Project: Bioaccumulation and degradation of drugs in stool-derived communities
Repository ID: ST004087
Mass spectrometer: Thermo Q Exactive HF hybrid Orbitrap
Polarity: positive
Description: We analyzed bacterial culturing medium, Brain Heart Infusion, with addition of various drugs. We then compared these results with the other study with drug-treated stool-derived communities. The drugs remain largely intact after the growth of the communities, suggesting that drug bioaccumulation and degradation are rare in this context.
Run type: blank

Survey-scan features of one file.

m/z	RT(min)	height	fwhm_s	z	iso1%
171.1017	3.34	3.5e4	3	-	-
214.0775	3.35	4.0e5	39	-	-
380.2350	3.35	7.1e4	10	-	-
79.0345	3.35	6.9e4	15	-	-
141.0911	3.35	6.8e4	21	-	-
223.0967	3.35	6.1e4	22	-	-
179.1279	3.35	5.6e4	12	-	-
149.9530	3.35	5.0e4	3	-	-
327.0784	3.35	4.8e4	10	-	-
75.0558	3.35	4.2e4	5	-	-
249.1850	3.35	3.8e4	5	-	-
298.9689	3.35	3.6e4	4	-	-
111.0394	3.35	2.7e4	3	-	-
214.1483	3.36	2.5e5	11	1	14
214.0740	3.36	1.7e5	30	-	-
179.1431	3.36	5.1e4	18	-	-
167.0816	3.36	4.9e4	26	-	-
149.0711	3.36	4.4e4	13	-	-
169.0860	3.36	3.8e4	3	-	-
196.1208	3.36	7.9e4	5	-	-
185.0966	3.36	4.0e4	2	-	-
146.1176	3.36	3.7e4	4	-	-
242.9827	3.37	2.3e5	22	-	-
190.9794	3.37	9.1e4	13	-	-
142.0500	3.37	6.1e4	4	-	-
339.0687	3.37	5.3e4	11	-	-
157.0972	3.37	5.2e4	14	-	-
80.1315	3.37	5.1e4	21	-	-
192.9765	3.37	4.8e4	7	-	-
131.1180	3.37	4.4e4	17	-	-
151.0867	3.38	6.1e4	15	-	-
119.0846	3.38	5.0e4	12	-	-
462.1469	3.38	4.8e4	12	-	-
69.0453	3.38	4.5e4	19	-	-
282.9108	3.38	4.3e4	7	-	-
173.1287	3.38	4.3e4	3	-	-
112.0396	3.38	4.2e4	5	-	-
77.0395	3.38	2.7e5	7	-	-
128.9509	3.38	8.7e4	17	-	-
221.1535	3.38	5.3e4	8	-	-
